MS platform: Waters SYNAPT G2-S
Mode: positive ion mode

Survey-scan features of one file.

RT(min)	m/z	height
12.17	698.4602	2.2e3
12.17	717.2940	1.8e3
12.23	680.4241	2.6e3
12.23	758.4921	2.5e3
12.23	683.4317	2.4e3
12.23	739.4684	2.4e3
12.23	699.4380	1.7e3
12.23	749.4883	1.4e3
12.23	730.8155	1.4e3
12.31	734.4576	2.4e3
12.31	671.4318	2.3e3
12.31	733.4768	2.2e3
12.31	763.4947	1.6e3
12.31	672.4185	1.4e3
12.31	803.5260	1.3e3
12.37	760.4850	1.9e3
12.37	744.4681	1.9e3
12.37	753.9802	1.6e3
12.37	697.4579	1.0e3
12.45	759.4971	2.4e3
12.45	777.4904	2.2e3
12.45	741.4869	1.7e3
12.45	734.8100	1.4e3
12.45	839.5393	1.2e3
12.51	736.4809	1.8e3
12.51	725.1295	1.8e3
12.51	773.4882	1.7e3
12.51	696.4295	1.4e3
12.59	746.4874	2.5e3
12.59	784.4971	2.3e3
12.59	725.4742	2.0e3
12.59	171.1493	1.8e3
12.59	675.4289	1.7e3
12.59	804.5168	1.7e3
12.59	688.4355	1.7e3
12.59	690.4369	1.5e3
12.59	790.5218	1.5e3
12.59	776.5062	1.4e3
12.59	725.0676	1.3e3
12.65	687.4388	1.5e3
12.65	696.4463	1.4e3
12.71	765.4953	2.1e3
12.71	748.4784	2.0e3
12.71	746.4702	1.9e3
12.71	791.5106	1.6e3
12.71	799.5240	1.5e3
12.79	764.4986	2.0e3
12.79	728.4800	2.0e3
12.79	770.5015	1.3e3
12.79	261.1094	1.3e3
12.85	753.4866	2.5e3
12.85	758.4923	1.9e3
12.85	722.9618	1.8e3
12.85	738.4784	1.7e3
12.85	808.5266	1.6e3
12.85	755.4868	1.5e3
12.85	741.1526	1.3e3
12.93	732.4883	2.0e3
12.93	747.4911	1.9e3
12.93	123.0917	1.6e3
12.93	125.1075	1.5e3
12.93	279.0927	1.5e3
12.99	762.4882	2.8e3
12.99	173.0785	2.3e3
12.99	689.4412	2.3e3
12.99	740.4724	1.9e3
12.99	820.5328	1.4e3
13.19	148.0873	1.7e3
13.27	215.1253	2.0e3
13.33	731.4625	2.5e3
13.33	744.4798	1.9e3
13.41	699.9388	3.1e3
13.41	733.4651	3.0e3
13.41	726.4622	3.0e3
13.41	688.4315	2.9e3
13.41	742.4592	2.9e3
13.47	715.1985	1.7e3
13.56	755.6189	3.1e3
13.56	125.9634	2.2e3
13.56	141.9349	2.0e3
13.62	127.9796	7.9e2
13.68	213.8884	3.5e3
13.68	111.9683	3.2e3
13.76	156.8899	1.8e3
13.76	197.9157	1.2e3
13.76	273.8552	8.2e2
13.76	200.8570	6.5e2
13.76	104.0087	4.5e2
13.81	185.8835	9.3e2
13.81	229.8600	4.2e2
13.89	206.9480	5.2e2
13.89	127.9735	4.2e2
13.89	124.9769	3.7e2
13.89	128.9509	3.0e2
13.95	142.9662	2.7e3
13.95	258.8854	1.9e3
13.95	217.8595	1.3e3
13.95	196.8864	6.0e2
13.95	219.9348	5.5e2
13.95	308.8685	4.2e2
13.95	240.3909	3.5e2
13.95	370.8330	3.2e2
13.95	363.7883	2.9e2
14.03	138.9894	1.8e3
14.03	209.9431	1.0e3
14.03	172.8624	1.0e3
14.03	303.8834	9.4e2
14.03	408.8526	5.6e2
14.03	210.9287	5.2e2
14.03	260.8891	5.1e2
14.03	136.4618	4.1e2
14.03	412.7667	4.1e2
14.03	238.9361	3.1e2
14.03	325.8702	3.0e2
14.03	224.9075	2.3e2
14.09	188.9377	1.0e3
14.09	348.8870	8.0e2
14.09	149.9548	5.8e2
14.09	235.8726	3.5e2
14.09	329.8095	3.2e2
14.09	183.9306	3.0e2
14.09	231.9602	2.4e2
14.09	209.8735	1.9e2
14.15	262.8568	2.1e3
14.15	411.7555	9.7e2
14.15	453.7828	6.5e2
14.15	173.8694	6.1e2
14.15	131.9734	5.0e2
14.15	202.8935	3.6e2
14.15	210.4081	3.5e2
14.15	402.8088	2.9e2
14.15	193.9380	2.8e2
14.15	110.9774	2.8e2
14.15	355.8019	2.6e2
14.15	383.8417	2.3e2
14.22	159.9563	8.9e2
14.22	260.8604	6.0e2
14.22	216.9316	5.1e2
14.22	248.8997	4.5e2
14.22	210.9328	4.3e2
14.22	260.8836	3.5e2
14.22	190.9536	3.3e2
14.22	277.8871	3.2e2
14.22	226.3939	3.2e2
14.22	248.3593	3.1e2
14.28	168.9192	8.3e2
14.28	276.8864	4.9e2
14.28	263.8677	4.7e2
14.28	271.8919	3.3e2
14.28	234.9394	3.1e2
14.28	264.8599	2.4e2
14.36	367.8271	8.1e2
14.36	309.8655	4.2e2
14.36	232.8656	2.5e2
14.36	278.3428	2.3e2
14.36	313.8824	1.8e2
14.36	257.8630	1.8e2
14.42	412.7604	4.5e2
14.42	322.8709	3.3e2
14.42	335.8230	2.9e2
14.42	309.8521	2.9e2
14.42	198.9012	2.6e2
14.50	269.8560	2.9e2
14.50	459.7385	2.6e2
14.50	394.7903	2.2e2
14.55	131.9678	3.7e2
14.55	312.8426	2.8e2
14.55	175.9206	1.7e2
14.61	256.8776	3.1e2
14.61	308.8642	2.4e2
